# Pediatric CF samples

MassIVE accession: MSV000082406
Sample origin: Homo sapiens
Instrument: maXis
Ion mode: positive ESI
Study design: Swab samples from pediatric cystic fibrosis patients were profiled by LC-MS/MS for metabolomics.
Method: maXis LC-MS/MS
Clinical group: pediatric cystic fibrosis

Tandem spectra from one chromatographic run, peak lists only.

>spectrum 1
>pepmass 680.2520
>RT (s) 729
[108.0824,1]
[115.0754,1]
[117.0882,1]
[157.0977,1]
[233.1684,2]
[283.2543,2]
[327.2253,3]
[328.2284,1]
[337.1021,52]
[338.1021,10]
[338.2070,1]
[365.0771,1]
[365.1335,100]
[366.1368,24]
[367.1387,4]
[371.7506,1]
[397.2679,1]
[447.2891,2]
[467.3141,1]
[505.3305,2]
[609.4786,3]
[610.4909,3]
[611.4951,1]
[622.4254,1]
[664.6356,1]
[677.4634,2]
[677.5247,1]
[677.5654,2]

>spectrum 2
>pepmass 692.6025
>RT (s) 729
[100.1141,11]
[118.0880,8]
[164.1134,9]
[175.1158,8]
[196.1188,8]
[252.1879,9]
[255.2264,100]
[256.2346,42]
[283.2591,20]
[284.1748,9]
[285.8105,9]
[297.2758,25]
[299.0976,7]
[309.2794,18]
[335.2205,8]
[380.2361,9]
[393.3356,8]
[403.2444,9]
[438.2873,8]
[667.4512,14]
[667.7938,15]
[668.1127,13]
[668.4589,15]
[673.0363,8]
[680.4658,8]
[685.9939,13]
[689.5162,13]
[692.5987,10]

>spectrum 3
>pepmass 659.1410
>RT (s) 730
[101.0932,9]
[108.0808,13]
[117.0879,28]
[133.0820,10]
[157.0987,7]
[157.1193,10]
[175.1283,24]
[233.1717,18]
[234.1729,6]
[251.1802,15]
[291.2110,10]
[299.7263,6]
[309.2758,100]
[310.2751,9]
[311.2933,43]
[312.2965,8]
[349.2530,7]
[361.2330,9]
[371.2411,8]
[389.2477,8]
[409.2581,8]
[425.3029,9]
[447.2924,10]
[448.2936,6]
[505.3463,6]
[563.3729,11]
[656.5085,9]
[657.5266,11]

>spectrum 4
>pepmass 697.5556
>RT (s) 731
[99.0793,8]
[103.0717,10]
[133.0799,10]
[167.9743,10]
[171.1133,9]
[177.1549,11]
[213.1652,9]
[250.1549,11]
[255.2219,13]
[256.2331,22]
[281.1400,8]
[283.2594,8]
[291.2122,9]
[345.2371,8]
[359.2120,9]
[365.1299,8]
[383.2148,13]
[411.2475,10]
[441.2563,8]
[448.8172,8]
[525.3521,8]
[626.5301,9]
[631.4600,28]
[661.7687,9]
[695.2172,10]
[695.5225,14]
[695.5839,37]
[697.5497,100]

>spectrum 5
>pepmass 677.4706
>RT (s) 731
[115.0710,2]
[226.9491,1]
[233.1690,1]
[243.0965,1]
[283.2581,2]
[337.1025,49]
[337.1480,2]
[338.1102,6]
[357.2798,1]
[365.1336,100]
[366.1365,15]
[367.1392,2]
[447.2953,1]
[505.3299,1]
[609.4786,4]
[610.4868,2]
[612.9289,1]
[674.5455,1]
[675.5065,2]
[675.5711,1]

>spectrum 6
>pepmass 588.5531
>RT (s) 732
[107.0666,3]
[123.1269,3]
[131.0670,3]
[148.9276,2]
[151.0934,3]
[163.1461,3]
[213.9186,2]
[227.1940,2]
[235.0910,2]
[235.2372,2]
[249.1104,2]
[264.2743,2]
[268.2111,2]
[273.2501,2]
[283.2232,2]
[283.2589,100]
[284.2635,18]
[285.2657,3]
[304.2673,4]
[305.2059,2]
[306.2745,2]
[313.2743,2]
[333.3315,2]
[337.1031,6]
[429.9300,3]
[533.2979,2]
[585.4705,2]
[586.5646,4]

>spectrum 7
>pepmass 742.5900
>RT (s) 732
[90.9720,12]
[95.0796,11]
[127.1394,11]
[147.1112,10]
[184.0688,30]
[226.9481,19]
[233.1528,10]
[257.2159,10]
[300.2864,10]
[301.2086,10]
[319.9312,11]
[327.2252,23]
[330.2232,13]
[347.1633,13]
[379.3369,12]
[411.3604,10]
[417.3280,15]
[486.3591,11]
[487.3663,14]
[609.4797,51]
[611.4963,12]
[633.9233,10]
[683.4662,16]
[686.8055,10]
[739.6066,40]
[739.8000,11]
[740.5605,22]
[742.5939,100]

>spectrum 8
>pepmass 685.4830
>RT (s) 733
[115.0733,58]
[117.0856,89]
[157.1204,61]
[175.1285,57]
[176.1337,24]
[233.1732,78]
[234.1756,23]
[264.1767,24]
[291.2133,42]
[313.1978,23]
[380.7397,24]
[387.2346,27]
[389.2507,49]
[403.2394,25]
[429.2819,25]
[438.2855,34]
[445.2293,23]
[445.2874,22]
[447.2882,100]
[496.3255,32]
[503.3150,24]
[505.3409,50]
[506.3355,42]
[554.8676,22]
[563.3737,58]
[564.3922,27]
[679.4598,41]
[680.4750,23]

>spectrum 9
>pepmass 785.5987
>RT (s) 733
[112.0926,8]
[133.0813,6]
[136.0869,7]
[147.1199,6]
[184.0695,100]
[186.0733,6]
[227.2374,7]
[255.2289,9]
[268.2057,9]
[307.2564,14]
[389.1907,8]
[439.0441,7]
[441.2504,8]
[443.3701,7]
[445.2261,19]
[446.2206,7]
[610.4709,6]
[640.9186,8]
[720.5988,6]
[764.1895,19]
[764.5154,12]
[764.8660,12]
[782.5754,9]
[782.6703,9]
[783.2233,7]
[783.5437,12]
[783.6270,26]
[783.6796,12]

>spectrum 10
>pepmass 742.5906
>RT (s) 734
[95.0811,22]
[121.0983,18]
[132.9817,12]
[139.1471,14]
[149.1286,14]
[158.9653,14]
[175.1383,14]
[184.0714,31]
[226.9474,33]
[285.2683,13]
[288.9522,13]
[307.2681,19]
[327.2300,26]
[338.1081,14]
[365.1467,20]
[380.2489,12]
[441.3190,13]
[445.2378,13]
[467.3775,18]
[609.4844,35]
[674.6184,13]
[687.1307,12]
[738.8671,15]
[739.5969,21]
[740.1851,14]
[740.5418,13]
[740.6074,37]
[742.5945,100]

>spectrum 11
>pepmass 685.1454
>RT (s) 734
[115.0711,37]
[117.0863,66]
[157.1181,47]
[175.1284,87]
[186.1198,58]
[197.1112,27]
[215.1422,46]
[233.1722,100]
[234.1780,23]
[291.2129,51]
[331.2027,27]
[367.1367,23]
[387.2313,26]
[389.2486,54]
[409.2622,36]
[438.2847,28]
[447.2923,60]
[467.3060,27]
[496.3215,26]
[503.3119,28]
[505.3377,62]
[554.3723,38]
[563.3729,57]
[619.4112,25]
[621.4101,45]
[622.4206,27]
[677.4478,26]
[679.4645,52]

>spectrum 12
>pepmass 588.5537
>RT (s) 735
[80.9394,3]
[107.0645,3]
[133.0807,2]
[158.9650,3]
[183.2034,2]
[189.1046,3]
[219.0559,3]
[227.1931,4]
[233.1117,3]
[235.1225,4]
[268.1624,3]
[274.1509,3]
[283.2613,100]
[284.2630,26]
[287.2424,2]
[304.1915,2]
[305.2435,6]
[306.2708,4]
[306.3164,3]
[329.2318,2]
[337.0975,8]
[387.2473,2]
[409.1814,2]
[544.3809,2]
[581.5372,2]
[582.3110,3]
[586.5555,5]

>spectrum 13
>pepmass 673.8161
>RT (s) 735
[87.0381,8]
[157.1175,17]
[175.1311,14]
[226.9498,31]
[235.1527,8]
[285.2799,13]
[291.2154,21]
[307.2726,9]
[309.2803,19]
[337.1040,12]
[345.7243,9]
[365.1342,9]
[367.3549,11]
[387.2473,18]
[417.2357,9]
[447.2764,9]
[472.3956,7]
[481.8008,8]
[496.3299,8]
[505.3219,9]
[555.4318,8]
[572.9168,9]
[609.4869,21]
[647.4211,8]
[661.9513,8]
[670.5686,10]
[671.5211,100]
[671.6049,14]

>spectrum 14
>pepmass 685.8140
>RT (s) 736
[115.0707,25]
[117.0861,47]
[157.1191,35]
[175.1300,100]
[177.1119,27]
[186.1198,48]
[215.1423,20]
[233.1701,49]
[291.2134,38]
[313.1963,16]
[331.2042,17]
[387.2357,20]
[389.2450,64]
[409.2662,36]
[438.2844,32]
[447.2870,55]
[448.2913,21]
[467.3085,18]
[467.8087,17]
[496.3245,36]
[505.3319,39]
[506.3347,25]
[561.3700,18]
[563.3737,48]
[621.4169,68]
[677.4466,18]
[679.4543,44]
[680.4605,19]

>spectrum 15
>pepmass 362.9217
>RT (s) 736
[91.0745,9]
[105.0275,71]
[106.0332,5]
[158.9623,6]
[163.0720,100]
[163.1014,6]
[164.0742,8]
[175.0710,5]
[226.9497,7]
[243.0937,15]
[244.0985,6]
[293.0560,5]
[360.2645,4]
[360.3523,3]
[361.2344,6]

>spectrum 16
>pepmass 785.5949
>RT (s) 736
[111.1111,3]
[124.0702,4]
[158.9597,4]
[175.1337,6]
[184.0692,100]
[185.0701,6]
[186.0779,3]
[211.2002,4]
[255.2269,10]
[256.2308,4]
[283.2588,3]
[307.2600,7]
[312.8917,3]
[337.1141,4]
[445.2322,15]
[583.4684,3]
[600.4941,3]
[611.3877,4]
[720.5914,4]
[737.5015,4]
[764.1679,3]
[764.8435,4]
[782.5115,4]
[782.6273,7]
[783.1975,7]
[783.5335,6]
[783.6047,10]
[785.6067,26]

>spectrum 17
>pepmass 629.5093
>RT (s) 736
[104.0021,7]
[107.0851,10]
[107.9582,8]
[158.9623,8]
[200.9441,9]
[227.1019,7]
[233.0728,9]
[283.2605,67]
[298.2706,7]
[301.2789,7]
[305.0146,7]
[306.2580,7]
[308.2939,8]
[309.2767,20]
[312.2965,9]
[315.1983,8]
[323.2062,7]
[325.1958,26]
[325.2761,7]
[326.2019,16]
[328.2300,7]
[337.1205,8]
[345.2347,100]
[346.2451,20]
[347.2354,11]
[453.3351,7]
[627.4913,13]
[629.5186,48]

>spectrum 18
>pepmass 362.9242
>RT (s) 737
[89.0533,8]
[90.9717,21]
[100.1092,6]
[105.0272,62]
[106.0358,9]
[135.0349,7]
[158.9669,5]
[163.0721,100]
[164.0761,27]
[164.1192,6]
[243.0880,10]
[244.0998,6]
[250.8791,9]
[301.1670,7]
[361.1834,6]

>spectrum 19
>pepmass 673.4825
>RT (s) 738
[108.0798,8]
[115.0658,12]
[117.0878,8]
[138.1069,7]
[175.1306,30]
[200.1223,12]
[226.9473,18]
[233.1707,16]
[244.1634,8]
[251.1764,17]
[279.1678,8]
[302.1788,8]
[309.2781,12]
[334.7154,7]
[337.0992,9]
[357.2722,12]
[365.1423,16]
[460.2025,9]
[475.2877,16]
[530.3329,8]
[555.3528,7]
[602.5083,7]
[609.4763,24]
[631.4728,9]
[670.4918,8]
[670.5980,8]
[671.5182,100]
[671.6107,12]

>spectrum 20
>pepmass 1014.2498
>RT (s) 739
[101.0910,18]
[115.0697,17]
[117.0885,47]
[157.1178,59]
[159.1318,20]
[175.1305,100]
[186.1219,20]
[192.1586,22]
[233.1705,61]
[244.1640,29]
[270.7046,24]
[273.1808,24]
[273.2017,23]
[279.7133,19]
[291.2108,30]
[313.1990,17]
[331.2303,26]
[349.2530,18]
[360.2430,25]
[418.2921,20]
[447.2926,20]
[465.3427,22]
[505.3293,21]
[563.3774,25]
[621.4202,18]
[737.5014,35]
[795.5333,18]
[1014.2523,65]

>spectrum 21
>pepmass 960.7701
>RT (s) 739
[151.1050,6]
[165.1575,4]
[185.1296,5]
[190.0138,4]
[191.1016,4]
[226.9487,5]
[251.2387,5]
[267.0186,4]
[307.2594,7]
[309.2758,100]
[309.3586,7]
[310.2772,16]
[316.2307,6]
[337.1062,7]
[353.3012,8]
[354.3036,4]
[358.9799,4]
[365.1343,5]
[395.3677,4]
[429.2779,4]
[502.3979,4]
[623.4701,4]
[680.4711,4]
[875.6027,5]
[957.6918,5]
[957.7311,6]
[958.7452,4]
[960.7676,34]

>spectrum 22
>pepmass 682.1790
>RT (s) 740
[99.0760,3]
[108.0801,3]
[117.0858,11]
[157.1203,5]
[159.1354,3]
[175.1304,16]
[186.1217,9]
[215.1452,6]
[233.1708,20]
[244.1626,5]
[255.1532,4]
[291.2162,5]
[302.2028,4]
[337.1016,48]
[338.1053,14]
[365.1343,100]
[366.1371,31]
[367.1395,6]
[371.2437,3]
[389.2476,12]
[409.2678,5]
[438.2880,5]
[447.2903,11]
[448.2934,3]
[505.3342,15]
[563.3777,8]
[621.4181,8]
[679.4571,9]

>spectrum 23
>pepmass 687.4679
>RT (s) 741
[117.0874,43]
[157.1170,39]
[175.1289,46]
[186.1208,30]
[233.1732,46]
[244.1636,39]
[291.2155,23]
[313.1966,23]
[380.2435,38]
[380.7406,25]
[389.2527,67]
[409.2653,32]
[438.2899,41]
[447.2955,47]
[448.2933,29]
[467.3087,42]
[467.8085,32]
[496.3304,32]
[505.3314,68]
[506.3336,35]
[563.3773,47]
[564.3778,26]
[619.3948,25]
[621.4169,42]
[622.4186,28]
[679.4583,76]
[680.4595,27]
[687.4677,100]

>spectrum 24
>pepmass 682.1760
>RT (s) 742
[115.0714,5]
[117.0864,13]
[157.1191,9]
[175.1283,16]
[186.1218,12]
[215.1411,7]
[233.1711,25]
[244.1672,4]
[273.1840,6]
[291.2126,13]
[302.2045,4]
[331.2242,5]
[337.1021,51]
[338.1040,15]
[349.2556,5]
[365.1336,100]
[366.1361,32]
[380.2422,4]
[389.2475,15]
[409.2631,7]
[438.2854,6]
[447.2910,14]
[467.3009,6]
[505.3355,12]
[563.3709,12]
[621.4188,12]
[679.4632,14]
[680.4597,5]

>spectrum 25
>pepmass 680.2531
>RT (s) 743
[87.0402,3]
[99.0766,2]
[108.0805,2]
[115.0708,2]
[117.0876,8]
[157.1190,4]
[175.1297,6]
[186.1183,4]
[233.1691,6]
[255.1548,2]
[291.2136,3]
[327.2224,2]
[337.1024,42]
[338.1044,10]
[365.1334,100]
[366.1375,24]
[367.1395,4]
[389.2455,5]
[390.2511,2]
[447.2896,10]
[448.2997,2]
[496.3281,2]
[505.3344,9]
[506.3305,2]
[563.3784,7]
[619.3958,2]
[621.4156,6]
[622.4218,4]

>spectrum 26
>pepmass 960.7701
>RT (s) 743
[137.1299,4]
[181.1530,4]
[191.1010,3]
[197.1487,3]
[209.1502,4]
[226.9488,6]
[266.2504,4]
[279.0790,3]
[291.2729,3]
[309.2769,100]
[310.2813,25]
[337.1203,3]
[353.3025,6]
[398.3413,3]
[416.3071,4]
[439.2750,3]
[552.0164,3]
[583.3479,4]
[593.3939,5]
[624.3119,3]
[657.4702,5]
[678.4899,3]
[894.7090,3]
[956.7693,4]
[957.7308,4]
[958.1548,6]
[958.6029,5]
[960.7677,20]

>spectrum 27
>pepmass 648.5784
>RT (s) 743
[255.2296,15]
[256.2338,2]
[264.2624,1]
[283.2580,2]
[297.2787,1]
[337.0481,2]
[337.1021,100]
[338.1044,12]

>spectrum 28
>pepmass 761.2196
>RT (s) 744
[99.0754,27]
[115.0727,34]
[117.0852,40]
[157.1190,45]
[159.1360,16]
[175.1292,100]
[184.0692,76]
[215.1414,20]
[233.1721,78]
[331.2048,20]
[349.2603,19]
[389.2460,32]
[409.2639,22]
[438.2831,28]
[445.2340,33]
[447.2878,58]
[467.3171,18]
[467.8051,18]
[505.3357,44]
[525.3406,18]
[563.3654,21]
[564.3701,16]
[621.4193,37]
[679.4552,27]
[680.4673,16]
[737.4971,34]
[758.5676,51]
[759.5762,51]

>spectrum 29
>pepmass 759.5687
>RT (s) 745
[99.0768,23]
[117.0870,43]
[137.1016,21]
[157.1178,46]
[159.1359,22]
[175.1312,100]
[184.0694,90]
[215.1414,34]
[215.1594,25]
[233.1727,92]
[234.1752,19]
[244.1652,23]
[273.1986,22]
[291.2140,26]
[349.2617,20]
[389.2565,30]
[429.2785,19]
[445.2302,34]
[447.2910,58]
[496.3200,26]
[503.3124,20]
[505.3317,57]
[563.3732,28]
[564.3762,22]
[621.4134,24]
[679.4637,19]
[737.5010,30]
[759.5638,67]

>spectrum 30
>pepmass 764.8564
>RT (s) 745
[115.0710,22]
[133.0839,20]
[157.1186,68]
[175.1296,77]
[186.1228,23]
[215.1440,21]
[226.9488,38]
[233.1731,48]
[244.1656,20]
[247.8280,22]
[273.1847,21]
[349.2573,21]
[380.2492,43]
[389.2478,24]
[409.2685,50]
[438.2917,41]
[438.7922,34]
[447.2910,37]
[448.2950,21]
[496.3283,49]
[505.3329,29]
[554.8790,25]
[563.3715,37]
[583.3938,24]
[621.4161,50]
[679.4565,45]
[737.5106,39]
[764.8615,100]

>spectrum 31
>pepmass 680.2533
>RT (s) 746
[87.0392,2]
[99.0779,2]
[115.0712,4]
[117.0882,7]
[157.1184,3]
[175.1308,9]
[197.1096,2]
[233.1724,8]
[291.2101,3]
[337.1029,43]
[338.1036,9]
[339.1062,2]
[365.1335,100]
[366.1363,25]
[367.1408,3]
[371.2440,2]
[389.2492,6]
[438.2810,2]
[447.2916,9]
[448.2953,2]
[496.3224,1]
[505.3300,10]
[506.3362,2]
[563.3729,8]
[564.3817,2]
[609.4799,2]
[621.4151,9]
[622.4194,2]

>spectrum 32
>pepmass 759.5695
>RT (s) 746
[115.0707,33]
[117.0883,24]
[157.1179,27]
[159.1344,21]
[175.1299,50]
[184.0705,100]
[215.1550,15]
[233.1728,41]
[244.1614,33]
[273.1867,19]
[291.2168,25]
[331.2153,14]
[349.2562,14]
[380.2456,13]
[389.2509,26]
[409.7712,14]
[445.2273,34]
[447.2906,20]
[467.8090,16]
[505.3336,20]
[525.3505,25]
[563.3750,29]
[621.4188,18]
[679.4648,14]
[737.4963,15]
[738.5085,14]
[757.5572,16]
[759.5728,30]

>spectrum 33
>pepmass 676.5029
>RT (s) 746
[87.0370,2]
[108.0835,2]
[115.0698,2]
[117.0874,6]
[123.1117,1]
[157.1156,2]
[175.1300,5]
[226.9481,2]
[233.0230,1]
[233.1691,4]
[273.1999,2]
[291.2223,2]
[331.2275,1]
[337.1028,49]
[338.1049,7]
[349.2527,2]
[365.1335,100]
[366.0969,1]
[366.1375,12]
[447.2935,2]
[448.2928,3]
[505.3321,2]
[506.3351,1]
[563.3767,4]
[564.3758,2]
[609.4858,3]
[621.4175,2]
[673.5126,1]

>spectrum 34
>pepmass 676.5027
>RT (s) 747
[117.0879,2]
[159.1403,1]
[175.1302,3]
[215.1431,1]
[226.9501,3]
[233.1725,2]
[261.2542,1]
[283.2623,1]
[337.1028,50]
[338.1048,6]
[349.2504,1]
[365.1335,100]
[366.1363,14]
[367.2633,1]
[389.2437,1]
[400.2616,1]
[409.2629,2]
[427.3013,1]
[447.2851,3]
[496.3308,1]
[505.3319,3]
[561.3621,1]
[563.3744,4]
[609.4945,2]
[610.4808,2]
[621.4249,1]
[673.4689,1]
[676.4958,1]

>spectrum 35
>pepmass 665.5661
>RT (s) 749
[111.1083,8]
[185.1089,8]
[226.9491,38]
[227.9521,13]
[233.1567,8]
[237.1633,9]
[297.2139,9]
[325.1977,24]
[353.0721,15]
[365.1317,100]
[415.2403,9]
[448.3071,8]
[467.3148,9]
[486.3798,9]
[506.3600,10]
[551.3217,17]
[563.4000,9]
[597.4841,11]
[607.3795,9]
[621.4166,10]
[634.6239,9]
[650.5668,9]
[662.5467,9]
[662.6205,13]
[663.4518,38]
[663.5521,58]
[663.8868,8]
[665.5672,74]

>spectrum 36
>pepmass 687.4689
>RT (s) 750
[117.0863,30]
[175.1300,31]
[186.1210,56]
[215.1411,31]
[233.1703,30]
[244.1623,26]
[273.1846,40]
[313.1974,21]
[380.2437,27]
[389.2487,38]
[409.2649,39]
[409.7699,19]
[438.2859,51]
[438.7884,22]
[447.2907,59]
[448.2959,16]
[467.3076,40]
[467.8134,19]
[496.3299,27]
[505.3348,38]
[525.3472,19]
[563.3739,43]
[564.3818,15]
[621.4168,42]
[679.4597,45]
[680.4603,23]
[685.4346,22]
[687.4676,100]

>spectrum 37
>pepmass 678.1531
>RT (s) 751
[108.0801,2]
[115.0721,2]
[117.0871,7]
[137.1021,2]
[157.1184,4]
[175.1298,6]
[226.9474,3]
[233.1709,6]
[273.1842,2]
[291.2115,3]
[309.2228,2]
[331.2161,1]
[337.1020,51]
[338.1057,6]
[365.1334,100]
[366.1378,22]
[367.1386,1]
[380.2502,2]
[425.3119,2]
[447.2946,4]
[505.3319,2]
[506.3336,1]
[607.3948,4]
[619.4077,1]
[621.4133,2]
[663.4549,8]
[664.4454,2]
[675.5162,2]

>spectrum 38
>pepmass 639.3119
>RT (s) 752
[101.0553,11]
[117.0872,8]
[177.1100,7]
[191.0245,10]
[230.0136,8]
[267.0533,10]
[271.0135,8]
[280.2703,8]
[282.2756,7]
[284.2711,7]
[299.1533,9]
[308.2855,11]
[323.1498,7]
[323.2446,7]
[325.1953,100]
[326.2007,13]
[330.2436,9]
[335.3590,8]
[337.1019,78]
[337.2749,8]
[338.1206,10]
[339.1031,7]
[353.3180,7]
[377.2382,11]
[389.2094,8]
[463.2443,8]
[622.6052,10]
[637.5327,47]

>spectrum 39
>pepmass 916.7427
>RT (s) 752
[117.0864,5]
[149.1292,4]
[159.1349,4]
[201.1647,4]
[226.9486,4]
[234.1751,4]
[248.2418,4]
[267.1545,4]
[309.2751,100]
[310.2790,7]
[365.1240,7]
[440.4520,5]
[447.2472,4]
[467.3046,4]
[492.3657,4]
[497.3289,5]
[501.3912,4]
[525.8442,5]
[554.8659,4]
[575.5048,8]
[609.1819,4]
[615.4350,4]
[715.5562,4]
[780.5486,9]
[912.1135,4]
[913.7144,13]
[914.6895,4]
[916.7369,32]

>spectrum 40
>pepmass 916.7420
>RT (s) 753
[117.0845,2]
[149.1279,2]
[199.1664,2]
[281.2532,2]
[291.2643,4]
[309.2769,100]
[309.3287,2]
[310.2806,16]
[311.1801,2]
[311.2887,2]
[333.1762,2]
[335.2982,3]
[353.3043,3]
[413.0312,2]
[500.3878,2]
[522.3245,2]
[559.4225,2]
[571.4727,3]
[581.5884,2]
[583.4153,2]
[678.4814,3]
[780.5665,5]
[781.5532,2]
[781.5843,3]
[913.6308,2]
[913.6830,5]
[914.6857,4]
[916.7367,12]

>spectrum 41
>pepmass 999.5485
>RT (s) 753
[134.1115,1]
[164.9135,1]
[175.1292,2]
[264.1742,1]
[289.1284,1]
[337.1028,100]
[338.1088,17]
[338.1614,2]
[339.1063,3]
[353.2302,1]
[362.9247,2]
[473.8472,1]
[589.4048,1]
[685.4270,12]
[686.4348,6]
[687.1252,1]
[687.5634,1]
[703.4431,1]
[777.5108,1]
[796.5331,1]
[804.5681,1]
[806.5746,1]
[853.5947,1]
[863.5897,1]
[882.6393,1]
[995.7301,1]
[997.7045,2]
[997.7668,1]

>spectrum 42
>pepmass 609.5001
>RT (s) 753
[97.0942,5]
[158.1093,6]
[158.9580,8]
[162.1407,4]
[163.1068,6]
[185.1264,5]
[199.0819,4]
[209.1566,4]
[226.9485,13]
[227.0904,7]
[230.0338,5]
[247.2452,7]
[252.8700,6]
[253.2118,3]
[255.2320,4]
[267.1542,5]
[293.1354,6]
[301.2069,5]
[327.1928,4]
[338.1085,4]
[339.2227,5]
[512.1336,5]
[607.4243,6]
[607.5188,19]
[607.8817,4]
[609.5029,100]

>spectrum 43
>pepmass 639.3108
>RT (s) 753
[158.9610,6]
[205.0796,6]
[213.1627,7]
[233.1103,6]
[234.1829,8]
[255.2301,8]
[262.2493,10]
[280.2602,7]
[282.2842,6]
[283.2610,18]
[284.0071,6]
[309.2784,9]
[319.3000,6]
[325.1984,100]
[326.1973,14]
[327.2072,6]
[329.2418,6]
[335.1754,11]
[337.1050,55]
[338.1113,21]
[353.2466,7]
[365.0623,6]
[365.1375,19]
[389.9480,7]
[463.1935,6]
[636.5598,8]
[637.1794,8]
[637.5411,59]

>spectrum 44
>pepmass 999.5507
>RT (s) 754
[337.1027,100]
[338.1057,21]
[338.1750,1]
[339.1080,1]
[664.4507,1]
[685.4318,17]
[686.4371,5]
[997.7678,1]

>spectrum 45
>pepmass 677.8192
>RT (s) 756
[117.0870,7]
[157.1187,4]
[175.1287,11]
[186.1199,2]
[226.9479,3]
[233.1724,4]
[251.1825,2]
[281.2451,2]
[291.2186,4]
[337.1026,46]
[338.1064,10]
[339.1083,2]
[365.1345,100]
[366.1364,17]
[389.2416,2]
[447.2921,2]
[495.2722,3]
[495.3123,2]
[505.3305,2]
[551.3254,15]
[552.3391,2]
[563.3702,2]
[607.3885,34]
[608.3928,10]
[621.4133,2]
[663.4518,86]
[664.4531,22]
[675.4946,2]

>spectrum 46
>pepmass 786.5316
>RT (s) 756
[108.0546,5]
[123.0870,5]
[124.0836,72]
[125.0832,6]
[126.0806,5]
[184.0697,100]
[185.0759,7]
[307.2657,8]
[425.2408,5]
[445.2305,12]
[457.3561,6]
[459.3093,5]
[468.3090,5]
[496.8246,8]
[505.3420,5]
[531.4150,5]
[590.5259,5]
[663.4517,5]
[722.5774,5]
[764.1888,14]
[764.5508,5]
[783.5409,13]
[783.6443,12]
[783.8755,22]
[784.2039,8]
[784.5712,15]
[784.6174,9]
[784.8765,5]

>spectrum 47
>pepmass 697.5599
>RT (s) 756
[87.0382,6]
[121.0973,7]
[176.1306,8]
[189.1543,8]
[200.9469,7]
[219.1736,7]
[282.2694,7]
[291.1156,7]
[294.2402,8]
[300.2810,7]
[307.2637,31]
[308.2562,9]
[328.2758,7]
[332.2839,7]
[337.1017,10]
[353.1412,8]
[383.0993,7]
[383.2475,7]
[389.2445,13]
[401.2679,7]
[407.7599,9]
[438.2964,10]
[503.3219,14]
[560.5294,8]
[626.4180,9]
[680.6571,14]
[695.5770,26]
[697.5585,100]

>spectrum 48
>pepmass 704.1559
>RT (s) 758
[115.0718,8]
[117.0887,8]
[173.1260,6]
[175.1350,5]
[186.1244,5]
[207.1389,4]
[210.1181,4]
[214.1363,4]
[226.9436,4]
[226.9664,6]
[243.1514,4]
[267.1703,4]
[286.1725,4]
[307.2600,8]
[362.9260,5]
[365.1330,100]
[365.2697,5]
[366.1387,15]
[369.2266,5]
[387.2267,4]
[387.2590,4]
[389.2540,5]
[447.2849,9]
[505.3429,7]
[663.4507,8]
[668.4219,4]
[678.4334,4]
[686.4414,5]

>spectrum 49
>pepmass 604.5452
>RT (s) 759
[157.0959,9]
[189.1598,6]
[197.0704,7]
[233.0100,7]
[241.0233,6]
[244.0973,8]
[244.9551,8]
[253.2236,7]
[253.8234,8]
[255.2316,100]
[256.2306,11]
[256.2763,7]
[261.1037,11]
[263.2354,7]
[267.0587,7]
[283.2602,31]
[284.2589,7]
[285.8207,7]
[286.2498,7]
[297.2864,10]
[311.2894,6]
[353.3380,7]
[365.1365,50]
[366.1427,25]
[430.3744,6]
[538.4562,8]
[601.5251,6]
[602.5346,13]

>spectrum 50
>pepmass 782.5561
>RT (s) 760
[99.0750,22]
[115.0712,39]
[117.0847,15]
[157.1192,35]
[175.1308,30]
[184.0697,100]
[184.1012,12]
[186.1133,14]
[215.1614,27]
[233.1734,45]
[273.1912,12]
[291.2145,15]
[337.2334,12]
[389.2449,18]
[429.2821,12]
[447.3165,25]
[466.3148,15]
[495.8121,12]
[563.3649,13]
[564.3656,14]
[621.4225,12]
[679.4476,13]
[721.4713,15]
[723.4780,15]
[737.5063,27]
[779.6658,20]
[780.5506,78]
[780.6499,12]

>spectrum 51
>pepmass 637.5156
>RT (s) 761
[97.0879,6]
[136.1138,9]
[148.0009,7]
[150.1314,10]
[158.9592,20]
[206.9713,8]
[226.9480,14]
[233.0827,6]
[250.2488,6]
[264.2649,8]
[280.2553,10]
[295.1046,7]
[298.9702,7]
[321.1100,7]
[325.1949,100]
[326.1999,9]
[337.0988,54]
[338.1242,6]
[339.0975,7]
[352.3150,6]
[365.1344,8]
[409.2782,7]
[501.1401,7]
[590.5815,9]
[634.4514,6]
[635.4136,11]
[635.5282,16]
[637.5198,76]
